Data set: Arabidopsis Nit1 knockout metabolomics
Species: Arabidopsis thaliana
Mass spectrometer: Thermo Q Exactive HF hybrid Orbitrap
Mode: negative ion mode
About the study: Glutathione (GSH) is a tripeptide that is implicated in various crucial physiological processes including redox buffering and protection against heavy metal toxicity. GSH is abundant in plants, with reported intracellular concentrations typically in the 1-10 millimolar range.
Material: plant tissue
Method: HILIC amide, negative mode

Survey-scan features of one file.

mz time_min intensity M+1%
189.857 1.20 2.7e5 -
183.848 1.20 2.5e5 -
343.213 1.20 2.3e5 -
167.034 1.21 2.1e6 10
151.039 1.21 6.8e5 -
255.822 1.21 5.7e5 -
257.819 1.21 5.3e5 -
112.039 1.21 3.0e5 -
370.070 1.21 1.5e6 18
270.208 1.21 8.5e5 -
397.089 1.21 6.4e5 -
242.082 1.21 2.5e5 12
161.045 1.21 2.4e5 -
327.933 1.22 2.7e6 9
299.875 1.22 2.3e6 -
126.929 1.22 1.3e6 -
126.877 1.22 1.2e6 -
334.093 1.22 1.2e6 20
126.909 1.22 1.2e6 -
126.908 1.22 1.2e6 -
226.830 1.22 7.5e5 -
380.714 1.22 7.3e5 -
563.554 1.22 5.9e5 -
296.953 1.22 4.1e5 -
274.072 1.22 3.8e5 -
380.099 1.22 3.8e5 -
471.618 1.22 3.8e5 -
216.015 1.22 2.7e5 -
245.804 1.22 2.5e5 -
379.682 1.22 2.4e5 -
241.074 1.22 2.4e5 -
289.744 1.22 2.2e5 -
126.899 1.23 2.1e6 -
127.002 1.23 1.7e6 6
316.739 1.23 1.6e6 -
126.898 1.23 1.3e6 -
344.713 1.23 1.1e6 -
115.920 1.23 6.8e5 -
318.737 1.23 6.3e5 -
126.897 1.23 5.3e5 -
252.778 1.23 4.6e5 -
254.775 1.23 3.3e5 -
101.933 1.23 3.3e5 -
253.810 1.23 2.6e5 -
119.906 1.23 2.6e5 -
318.932 1.23 2.3e5 -
100.932 1.24 2.5e6 -
144.922 1.24 7.8e5 -
187.051 1.24 6.2e5 8
224.803 1.24 4.4e5 -
213.963 1.24 3.9e5 -
126.932 1.24 3.2e5 -
330.062 1.24 3.1e5 -
287.747 1.24 2.1e5 -
167.038 1.24 1.8e6 -
196.976 1.24 1.5e6 -
293.070 1.24 1.2e6 -
160.841 1.24 8.2e5 -
162.838 1.24 8.0e5 -
315.181 1.24 5.1e5 -
169.040 1.24 4.9e5 -
187.860 1.24 4.1e5 -
171.065 1.24 3.5e5 -
226.801 1.24 3.2e5 -
183.006 1.24 2.5e5 -
263.016 1.24 2.4e5 -
259.046 1.24 2.2e5 -
101.023 1.25 2.9e6 5
197.807 1.25 1.1e6 -
195.810 1.25 9.0e5 -
509.157 1.25 2.8e5 21
153.868 1.25 2.3e5 -
128.034 1.26 2.2e6 -
473.081 1.26 1.7e6 -
510.141 1.26 1.4e6 28
624.134 1.26 1.2e6 33
314.013 1.26 9.2e5 -
199.804 1.26 5.3e5 -
240.996 1.26 5.2e5 -
134.894 1.26 5.1e5 -
450.120 1.26 2.9e5 -
173.071 1.26 2.4e5 -
91.002 1.27 1.7e6 -
215.019 1.27 1.2e6 11
114.989 1.27 7.5e5 -
261.025 1.27 6.1e5 -
187.024 1.27 3.8e5 -
185.035 1.27 1.1e6 -
693.260 1.27 8.0e5 46
819.529 1.27 4.6e5 48
111.007 1.27 3.8e5 -
123.769 1.27 3.3e5 -
115.039 1.27 2.3e5 -
556.146 1.28 2.5e6 31
128.034 1.28 2.2e6 -
508.995 1.28 8.8e5 19
546.118 1.28 7.3e5 27
679.244 1.28 6.0e5 -
127.039 1.28 4.6e5 -
573.137 1.28 4.3e5 14
289.020 1.28 3.4e5 -
319.083 1.28 2.8e5 -
60.544 1.28 2.4e5 -
155.873 1.28 2.2e5 -
173.008 1.29 2.7e6 8
337.093 1.29 2.5e6 19
99.007 1.29 2.5e6 -
236.005 1.29 2.4e6 3
445.082 1.29 1.8e6 25
111.008 1.29 1.6e6 -
281.067 1.29 1.2e6 -
347.026 1.29 1.0e6 -
85.028 1.29 1.0e6 -
95.270 1.29 1.0e6 -
416.193 1.29 8.0e5 -
240.000 1.29 6.6e5 -
71.012 1.29 6.3e5 -
95.272 1.29 5.7e5 -
198.040 1.29 5.3e5 -
277.072 1.29 4.3e5 -
215.128 1.29 4.2e5 -
157.013 1.29 4.2e5 -
233.082 1.29 3.0e5 -
134.864 1.29 3.0e5 -
300.922 1.29 2.9e5 -
449.071 1.29 2.9e5 -
293.103 1.29 2.8e5 -
147.029 1.29 2.6e5 -
275.041 1.29 2.6e5 -
101.933 1.29 2.5e5 -
465.044 1.29 2.3e5 -
83.013 1.29 2.2e5 -
193.050 1.29 2.2e5 -
791.497 1.30 3.4e6 49
334.093 1.30 1.7e6 16
163.039 1.30 1.6e6 12
229.035 1.30 1.1e6 -
380.099 1.30 8.8e5 -
122.035 1.30 8.2e5 -
190.050 1.30 7.4e5 6
115.002 1.30 5.3e5 -
479.146 1.30 3.6e5 -
781.468 1.30 3.5e5 -
125.995 1.30 3.1e5 -
141.018 1.30 2.5e5 -
185.009 1.30 2.3e5 -
113.023 1.30 5.1e5 -
131.034 1.30 3.1e5 -
196.975 1.30 2.6e5 -
265.012 1.30 2.2e5 -
100.932 1.31 1.7e6 -
325.079 1.31 1.4e6 13
157.050 1.31 1.3e6 -
359.089 1.31 8.7e5 -
395.065 1.31 8.4e5 21
422.084 1.31 4.3e5 -
189.066 1.31 4.3e5 -
149.023 1.31 3.0e5 -
234.099 1.31 2.6e5 -
113.060 1.31 2.5e5 -
128.982 1.32 2.5e6 -
93.033 1.32 1.9e6 -
586.157 1.32 5.4e5 -
237.040 1.32 4.2e5 -
311.041 1.32 3.0e5 -
131.070 1.32 2.6e5 -
242.976 1.32 2.2e5 -
519.115 1.33 2.5e6 27
228.160 1.33 2.5e6 13
379.067 1.33 5.7e5 30
201.113 1.33 3.0e5 -
225.113 1.34 2.2e6 12
440.066 1.34 8.5e5 26
509.043 1.34 6.1e5 -
572.141 1.34 5.7e5 -
132.867 1.34 5.4e5 -
235.055 1.34 4.1e5 -
104.265 1.34 2.9e5 -
363.072 1.34 2.9e6 19
524.141 1.34 2.7e6 -
205.044 1.34 1.6e6 -
547.110 1.34 1.0e6 34
171.056 1.34 7.4e5 -
95.270 1.34 6.2e5 -
106.772 1.34 5.1e5 -
121.028 1.34 4.9e5 -
95.272 1.34 3.4e5 -
106.774 1.34 2.8e5 -
448.086 1.35 2.6e6 -
370.070 1.35 2.5e6 16
397.089 1.35 1.4e6 -
214.144 1.35 1.0e6 -
216.015 1.35 1.0e6 6
142.050 1.35 1.0e6 -
221.028 1.35 8.6e5 -
198.055 1.35 7.1e5 -
242.046 1.35 6.9e5 -
316.083 1.35 6.2e5 -
189.003 1.35 5.6e5 -
319.085 1.35 5.5e5 -
